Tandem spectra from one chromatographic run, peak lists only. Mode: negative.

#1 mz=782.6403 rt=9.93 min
mz: 60.936; 60.939; 78.958; 152.996; 168.043; 255.231; 283.266; 701.754; 722.619
INTENSITY: 4; 8; 100; 6; 76; 4; 6; 6; 51

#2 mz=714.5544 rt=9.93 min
mz: 59.013; 60.934; 71.013; 85.028; 89.023; 101.024; 113.024; 119.034; 179.056; 225.223; 252.233; 253.253; 280.266; 482.881; 534.491; 701.446; 702.757; 714.548
INTENSITY: 100; 11; 33; 5; 79; 35; 18; 31; 8; 4; 5; 6; 5; 5; 19; 6; 4; 5

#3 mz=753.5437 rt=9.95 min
mz: 60.936; 78.958; 152.995; 241.217; 277.217; 288.293; 377.210; 395.222; 666.508
INTENSITY: 5; 32; 44; 100; 5; 39; 23; 8; 12

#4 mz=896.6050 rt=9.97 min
mz: 78.958; 168.043; 279.233; 349.276; 703.054
INTENSITY: 7; 6; 100; 40; 7

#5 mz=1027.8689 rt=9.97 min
mz: 86.079; 351.785; 701.566; 731.522; 948.326
INTENSITY: 68; 66; 100; 75; 78

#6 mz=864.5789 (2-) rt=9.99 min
mz: 213.014; 216.985; 269.248; 283.241; 301.704; 327.232; 435.019; 436.021; 494.326; 661.786; 701.814; 804.564; 817.638; 1319.107
INTENSITY: 17; 13; 100; 25; 42; 75; 29; 14; 26; 15; 25; 45; 14; 14

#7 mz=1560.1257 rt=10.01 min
mz: 168.042; 253.217; 255.233; 279.234; 281.247; 480.309; 742.542
INTENSITY: 5; 9; 94; 100; 9; 5; 33

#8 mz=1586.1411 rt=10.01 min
mz: 168.043; 255.234; 279.234; 281.249; 742.542; 768.558
INTENSITY: 5; 44; 100; 51; 15; 14

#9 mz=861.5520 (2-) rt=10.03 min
mz: 60.938; 65.290; 65.671; 76.559; 78.958; 83.579; 152.996; 210.537; 241.012; 281.250; 348.643; 370.844; 517.567; 554.986; 659.816; 701.281; 701.404
INTENSITY: 19; 8; 10; 8; 16; 9; 12; 10; 22; 100; 10; 9; 8; 9; 10; 12; 10

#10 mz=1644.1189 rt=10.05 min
mz: 152.995; 223.001; 241.012; 242.016; 259.023; 283.232; 283.265; 284.268; 301.650; 303.234; 304.235; 397.042; 419.258; 581.313; 711.362; 885.551; 886.558; 1499.630
INTENSITY: 33; 17; 70; 6; 6; 8; 100; 24; 14; 45; 13; 6; 19; 19; 11; 63; 71; 8

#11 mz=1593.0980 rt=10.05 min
mz: 152.995; 241.013; 255.232; 281.248; 283.265; 284.269; 301.655; 327.230; 419.258; 420.258; 437.264; 463.225; 711.391; 747.507; 748.502; 835.544
INTENSITY: 48; 5; 7; 11; 100; 29; 10; 6; 27; 5; 10; 4; 7; 12; 12; 10

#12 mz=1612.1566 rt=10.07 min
mz: 279.233; 281.249; 768.556
INTENSITY: 100; 86; 27

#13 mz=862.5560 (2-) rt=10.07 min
mz: 60.938; 92.675; 165.259; 189.367; 213.015; 281.249; 534.299; 701.394; 701.517
INTENSITY: 100; 46; 51; 56; 73; 96; 59; 62; 90

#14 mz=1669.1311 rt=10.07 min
mz: 152.995; 223.001; 240.988; 241.013; 259.022; 259.243; 283.265; 297.038; 301.713; 303.233; 315.047; 419.259; 581.313; 711.893; 885.550
INTENSITY: 26; 13; 4; 58; 6; 5; 100; 6; 8; 44; 4; 15; 12; 8; 99

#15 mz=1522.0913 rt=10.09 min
mz: 140.011; 196.038; 241.216; 255.233; 259.241; 275.202; 279.233; 281.249; 283.265; 303.234; 329.249; 452.278; 711.629; 738.513; 764.528
INTENSITY: 9; 8; 8; 58; 8; 23; 12; 36; 12; 100; 12; 5; 6; 12; 9

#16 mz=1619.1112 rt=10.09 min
mz: 152.995; 241.011; 281.249; 283.265; 284.268; 301.654; 327.230; 419.257; 420.260; 437.266; 702.403; 747.495; 748.506; 834.537; 835.541; 861.561
INTENSITY: 55; 5; 22; 100; 26; 5; 8; 26; 6; 10; 4; 13; 10; 5; 5; 9

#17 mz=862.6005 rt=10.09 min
mz: 60.937; 75.887; 97.919; 152.996; 161.199; 213.015; 248.911; 281.249; 282.250; 409.485; 701.733; 834.545
INTENSITY: 100; 36; 34; 41; 39; 90; 45; 70; 38; 38; 40; 42

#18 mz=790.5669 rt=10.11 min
mz: 60.936; 78.958; 140.011; 241.217; 253.218; 255.232; 269.249; 281.249; 285.260; 327.233; 329.249
INTENSITY: 5; 12; 10; 46; 11; 16; 9; 100; 5; 5; 37

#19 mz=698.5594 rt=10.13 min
mz: 59.013; 60.935; 71.013; 78.958; 85.028; 89.023; 95.013; 101.023; 113.024; 119.034; 152.996; 237.223; 254.250; 255.233; 280.265; 488.481; 536.503
INTENSITY: 100; 9; 41; 6; 7; 81; 4; 42; 22; 32; 5; 12; 5; 8; 17; 5; 29

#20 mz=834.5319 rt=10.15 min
mz: 60.940; 78.958; 96.969; 152.995; 283.265; 327.233; 419.258; 437.269
INTENSITY: 5; 27; 6; 50; 100; 7; 19; 10

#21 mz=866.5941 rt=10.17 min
mz: 60.940; 269.249; 301.710; 329.249; 332.805; 427.041; 696.255; 701.960; 743.302; 806.568
INTENSITY: 17; 89; 18; 100; 11; 9; 9; 17; 13; 11

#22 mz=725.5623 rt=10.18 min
mz: 78.958; 168.043; 725.562
INTENSITY: 100; 83; 38

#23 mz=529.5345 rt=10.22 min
mz: 223.207; 239.239; 240.234; 241.218; 244.267; 266.249; 270.282; 273.294; 282.244; 481.508; 497.510; 499.523; 529.536
INTENSITY: 29; 5; 19; 12; 29; 100; 15; 6; 14; 8; 6; 7; 28

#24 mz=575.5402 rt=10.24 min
mz: 52.979; 60.939; 62.905; 63.062; 215.117; 215.163; 215.178; 223.207; 266.251; 301.709; 529.535
INTENSITY: 25; 72; 25; 28; 55; 28; 27; 31; 83; 62; 100

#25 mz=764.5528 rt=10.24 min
mz: 60.938; 78.958; 224.070; 241.217; 255.233; 281.249; 283.265; 301.217; 301.707; 303.233; 493.470; 702.520; 704.520; 725.718
INTENSITY: 10; 8; 4; 100; 67; 25; 4; 8; 10; 23; 4; 5; 9; 4

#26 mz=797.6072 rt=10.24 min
mz: 60.937; 78.958; 168.042; 241.217; 283.266; 288.293; 303.233; 737.579
INTENSITY: 4; 5; 4; 36; 8; 100; 9; 5

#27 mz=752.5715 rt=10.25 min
mz: 59.013; 60.937; 60.940; 62.890; 71.013; 76.083; 78.958; 89.023; 101.024; 113.024; 119.034; 131.035; 241.217; 253.253; 277.217; 295.266; 303.234; 572.501
INTENSITY: 100; 16; 10; 8; 49; 8; 16; 95; 42; 16; 24; 10; 12; 10; 51; 29; 15; 9

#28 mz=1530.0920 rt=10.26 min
mz: 140.011; 186.872; 196.037; 229.194; 239.238; 252.581; 269.248; 283.243; 301.656; 327.193; 327.233; 418.274; 436.284; 462.299; 709.687; 746.513; 772.534; 909.283
INTENSITY: 10; 4; 16; 8; 7; 4; 9; 43; 18; 8; 100; 13; 40; 4; 15; 28; 8; 4

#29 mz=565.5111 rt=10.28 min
mz: 53.528; 59.236; 60.945; 60.948; 65.258; 68.530; 78.401; 97.981; 126.187
INTENSITY: 40; 45; 100; 52; 38; 40; 46; 61; 44

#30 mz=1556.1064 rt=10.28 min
mz: 140.011; 152.995; 173.722; 193.290; 196.038; 229.195; 239.235; 283.241; 301.655; 327.234; 429.872; 436.283; 444.287; 462.298; 710.423; 711.653; 746.513; 772.526
INTENSITY: 11; 8; 4; 4; 13; 7; 5; 40; 14; 100; 5; 11; 9; 30; 8; 4; 10; 22

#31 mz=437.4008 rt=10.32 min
mz: 59.013; 60.940; 152.996; 437.401
INTENSITY: 100; 4; 7; 30

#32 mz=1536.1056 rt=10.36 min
mz: 140.011; 196.037; 203.180; 255.233; 257.228; 267.230; 269.247; 279.234; 281.247; 283.265; 301.218; 303.229; 329.248; 480.305; 764.527
INTENSITY: 9; 8; 5; 7; 24; 7; 9; 7; 11; 100; 100; 5; 5; 12; 27

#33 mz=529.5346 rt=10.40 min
mz: 60.939; 223.207; 239.239; 240.234; 241.218; 244.267; 266.249; 270.284; 273.293; 282.245; 301.704; 481.511; 497.505; 499.520; 529.535
INTENSITY: 5; 29; 6; 17; 13; 26; 100; 13; 5; 10; 9; 7; 6; 7; 27

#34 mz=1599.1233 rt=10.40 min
mz: 126.569; 140.011; 255.234; 257.227; 283.265; 284.268; 301.183; 301.218; 302.219; 329.247; 330.252; 480.310; 481.315; 711.318; 711.454; 764.532; 765.538; 852.702
INTENSITY: 6; 12; 23; 20; 100; 26; 6; 81; 19; 19; 5; 10; 6; 9; 9; 18; 15; 6

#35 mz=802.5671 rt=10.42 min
mz: 60.907; 62.013; 78.958; 135.901; 140.010; 215.089; 215.115; 253.218; 255.233; 279.234; 281.250; 283.244; 295.263; 327.235; 362.995; 401.313; 604.760; 726.017
INTENSITY: 18; 8; 12; 7; 8; 78; 32; 17; 75; 100; 32; 20; 42; 26; 8; 8; 9; 8

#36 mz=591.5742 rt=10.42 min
mz: 60.938; 60.941; 336.344; 422.248; 439.309; 591.573
INTENSITY: 1; 2; 1; 1; 1; 100

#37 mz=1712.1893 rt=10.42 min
mz: 168.043; 224.068; 229.195; 283.232; 283.268; 327.234; 327.277; 508.341; 712.558; 818.574
INTENSITY: 8; 8; 6; 7; 100; 77; 5; 14; 7; 46

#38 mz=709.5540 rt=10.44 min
mz: 140.011; 241.218; 288.293
INTENSITY: 4; 37; 100

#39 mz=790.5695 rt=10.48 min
mz: 59.013; 60.947; 78.958; 140.011; 196.038; 221.910; 253.218; 255.233; 267.233; 281.249; 283.266; 285.258; 327.233; 329.249; 378.132; 398.749; 493.852; 711.036
INTENSITY: 11; 14; 26; 21; 9; 9; 13; 80; 78; 100; 32; 17; 14; 72; 8; 7; 8; 21

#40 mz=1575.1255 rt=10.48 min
mz: 140.012; 255.232; 277.218; 278.221; 279.230; 281.246; 283.265; 284.269; 301.709; 305.246; 710.631; 740.529; 741.535
INTENSITY: 7; 5; 100; 23; 10; 6; 48; 11; 7; 10; 7; 9; 8

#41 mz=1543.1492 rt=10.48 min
mz: 241.218; 287.284; 288.293; 709.555
INTENSITY: 36; 4; 100; 12

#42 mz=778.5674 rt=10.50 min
mz: 241.217; 255.233; 269.250; 295.265; 303.234; 329.249; 718.537
INTENSITY: 10; 100; 13; 5; 7; 10; 4

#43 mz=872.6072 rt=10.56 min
mz: 60.939; 78.958; 168.044; 255.233; 349.275; 702.737; 866.804
INTENSITY: 6; 8; 6; 100; 48; 5; 4

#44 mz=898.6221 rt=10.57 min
mz: 78.958; 281.249; 281.284; 349.275
INTENSITY: 7; 100; 6; 40

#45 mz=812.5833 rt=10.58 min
mz: 78.958; 168.043; 255.233; 349.275
INTENSITY: 10; 5; 100; 60

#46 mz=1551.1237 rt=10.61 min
mz: 140.012; 144.210; 196.037; 229.197; 255.233; 261.095; 281.248; 283.268; 284.266; 327.192; 327.233; 328.238; 382.907; 480.312; 481.313; 702.018; 790.546; 791.547
INTENSITY: 15; 4; 13; 5; 6; 5; 6; 100; 20; 5; 65; 28; 4; 14; 7; 7; 18; 13

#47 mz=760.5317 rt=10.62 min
mz: 59.013; 60.938; 60.941; 78.958; 140.011; 152.995; 196.038; 229.195; 253.255; 255.234; 281.250; 283.242; 289.236; 327.234; 432.291; 450.298; 576.885; 702.011
INTENSITY: 17; 15; 9; 49; 17; 15; 14; 12; 13; 23; 37; 65; 9; 100; 13; 45; 9; 14

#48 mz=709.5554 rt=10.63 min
mz: 60.947; 78.958; 241.218; 288.293
INTENSITY: 5; 6; 40; 100

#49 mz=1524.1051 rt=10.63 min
mz: 140.012; 196.037; 229.196; 283.269; 301.653; 327.234; 480.311; 711.256; 711.381; 790.543; 1204.798
INTENSITY: 9; 8; 5; 100; 12; 84; 12; 7; 7; 26; 4

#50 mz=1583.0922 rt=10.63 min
mz: 140.011; 196.037; 283.268; 284.266; 327.234; 328.234; 480.307; 618.719; 710.593; 790.550; 791.556; 848.754
INTENSITY: 12; 10; 100; 24; 67; 27; 13; 8; 16; 10; 10; 8

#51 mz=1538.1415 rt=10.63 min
mz: 255.233; 281.249; 718.538; 744.559
INTENSITY: 100; 41; 12; 13

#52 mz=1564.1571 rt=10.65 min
mz: 255.233; 281.249; 709.751; 744.558
INTENSITY: 75; 100; 4; 26

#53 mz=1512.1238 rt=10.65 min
mz: 255.233; 718.542
INTENSITY: 100; 15

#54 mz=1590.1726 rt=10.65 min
mz: 255.233; 281.249; 301.710; 744.557; 770.580
INTENSITY: 27; 100; 4; 9; 8

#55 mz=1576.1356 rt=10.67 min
mz: 140.011; 196.038; 229.195; 283.262; 309.281; 327.234; 470.496; 480.310; 702.238; 790.542; 816.565; 1419.908
INTENSITY: 15; 9; 5; 100; 20; 95; 4; 16; 11; 28; 6; 4

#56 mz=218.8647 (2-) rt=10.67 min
mz: 60.938; 60.941; 88.576; 102.946; 144.726; 162.259; 163.275; 165.258; 170.986; 174.990; 175.038; 178.992; 198.981; 199.000; 227.020
INTENSITY: 32; 40; 24; 18; 23; 22; 22; 27; 28; 100; 30; 41; 38; 38; 27

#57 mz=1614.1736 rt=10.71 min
mz: 116.096; 168.043; 215.301; 236.663; 255.233; 259.241; 272.859; 281.249; 283.232; 283.265; 303.234; 744.556; 794.576
INTENSITY: 4; 8; 55; 5; 65; 5; 4; 100; 4; 52; 76; 24; 22

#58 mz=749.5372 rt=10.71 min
mz: 59.013; 60.937; 78.958; 140.011; 152.996; 196.038; 257.229; 258.231; 267.270; 283.265; 284.269; 301.217; 302.221; 329.249; 419.252; 447.306; 464.317; 465.319
INTENSITY: 11; 13; 58; 16; 52; 13; 21; 10; 7; 100; 11; 68; 63; 13; 7; 8; 7; 14

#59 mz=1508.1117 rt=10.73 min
mz: 140.011; 196.038; 203.180; 257.227; 267.268; 281.246; 301.218; 329.245; 446.304; 464.316; 710.060; 748.534
INTENSITY: 7; 7; 4; 23; 7; 6; 100; 6; 9; 22; 6; 28

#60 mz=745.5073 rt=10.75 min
mz: 78.958; 168.043; 255.233; 256.237; 281.249; 282.253
INTENSITY: 7; 8; 54; 33; 100; 73

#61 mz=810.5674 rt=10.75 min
mz: 78.958; 140.011; 152.995; 281.249; 283.265; 349.275
INTENSITY: 9; 6; 9; 39; 13; 100

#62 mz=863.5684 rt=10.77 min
mz: 60.940; 213.016; 260.733; 282.311; 702.177
INTENSITY: 100; 62; 33; 31; 58

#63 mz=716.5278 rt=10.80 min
mz: 60.946; 78.958; 168.042; 169.046; 253.218; 255.233; 267.233; 281.249; 710.829; 710.962
INTENSITY: 7; 100; 67; 7; 12; 54; 21; 86; 4; 5

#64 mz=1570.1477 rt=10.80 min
mz: 255.234; 281.249; 283.265; 301.707; 349.275; 810.566
INTENSITY: 15; 23; 4; 4; 100; 6

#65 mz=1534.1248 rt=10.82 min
mz: 140.011; 196.038; 248.670; 257.225; 281.246; 285.259; 301.219; 301.655; 329.210; 329.249; 349.272; 436.282; 462.296; 464.314; 701.954; 748.527; 774.554; 1311.689
INTENSITY: 12; 12; 6; 10; 6; 27; 47; 10; 7; 100; 12; 22; 9; 11; 7; 36; 7; 6

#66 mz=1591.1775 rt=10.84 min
mz: 224.068; 253.216; 255.233; 256.235; 279.233; 280.237; 281.217; 281.249; 282.252; 283.265; 284.267; 301.651; 327.234; 710.709; 744.567; 745.568; 770.574; 771.580
INTENSITY: 6; 7; 47; 11; 98; 26; 6; 100; 28; 42; 12; 8; 5; 11; 11; 13; 17; 14

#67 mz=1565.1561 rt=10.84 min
mz: 190.453; 255.233; 256.235; 269.248; 279.232; 281.249; 282.253; 283.262; 329.248; 582.640; 701.774; 744.555; 745.564; 1187.837
INTENSITY: 9; 100; 22; 17; 42; 81; 23; 31; 34; 10; 16; 12; 14; 12

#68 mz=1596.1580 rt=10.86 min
mz: 281.249; 283.264; 349.275; 810.572
INTENSITY: 47; 13; 100; 10

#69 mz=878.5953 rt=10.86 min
mz: 78.958; 128.825; 152.995; 160.957; 281.250; 283.269; 327.233; 349.276; 351.062; 400.859; 710.138; 744.561; 818.579
INTENSITY: 34; 16; 34; 17; 37; 84; 100; 52; 20; 17; 54; 17; 24

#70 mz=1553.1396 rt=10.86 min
mz: 140.012; 196.037; 255.230; 259.242; 281.248; 283.265; 284.269; 301.705; 303.234; 304.237; 480.308; 766.547; 767.545
INTENSITY: 8; 5; 7; 8; 5; 69; 17; 6; 100; 29; 7; 10; 13

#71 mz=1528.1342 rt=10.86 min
mz: 281.249; 303.234; 742.541
INTENSITY: 100; 5; 7

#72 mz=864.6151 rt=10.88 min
mz: 60.947; 86.943; 213.015; 286.123; 301.712; 365.951; 387.030; 620.809; 709.919; 710.037
INTENSITY: 100; 44; 72; 47; 84; 47; 49; 49; 98; 76

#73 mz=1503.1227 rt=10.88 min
mz: 140.012; 255.233; 256.236; 281.249; 282.252; 301.655; 710.110; 716.522; 717.534
INTENSITY: 4; 33; 7; 100; 25; 5; 4; 6; 5

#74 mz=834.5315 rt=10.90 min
mz: 60.939; 60.942; 78.958; 96.968; 152.995; 283.265; 303.235; 327.236; 419.257; 437.266
INTENSITY: 5; 5; 30; 5; 44; 100; 10; 8; 18; 7

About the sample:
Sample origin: Danio rerio
Instrument: Thermo Q Exactive HF-X Orbitrap
Study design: Lipidomics of skeletal muscle from zebrafish lacking Tango2, a gene mutated in human episodic rhabdomyolysis, compared with wild-type siblings. The study asks how Tango2 deficiency alters glycerolipid composition at the basal state.
Method: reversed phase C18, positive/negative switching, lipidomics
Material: muscle
Time: 4 weeks
Genotype: tango2 mutant
This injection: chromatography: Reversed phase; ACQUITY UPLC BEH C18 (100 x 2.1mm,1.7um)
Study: Lipidomics of Tango2 Deficient and Wildtype Zebrafish Muscle Tissue
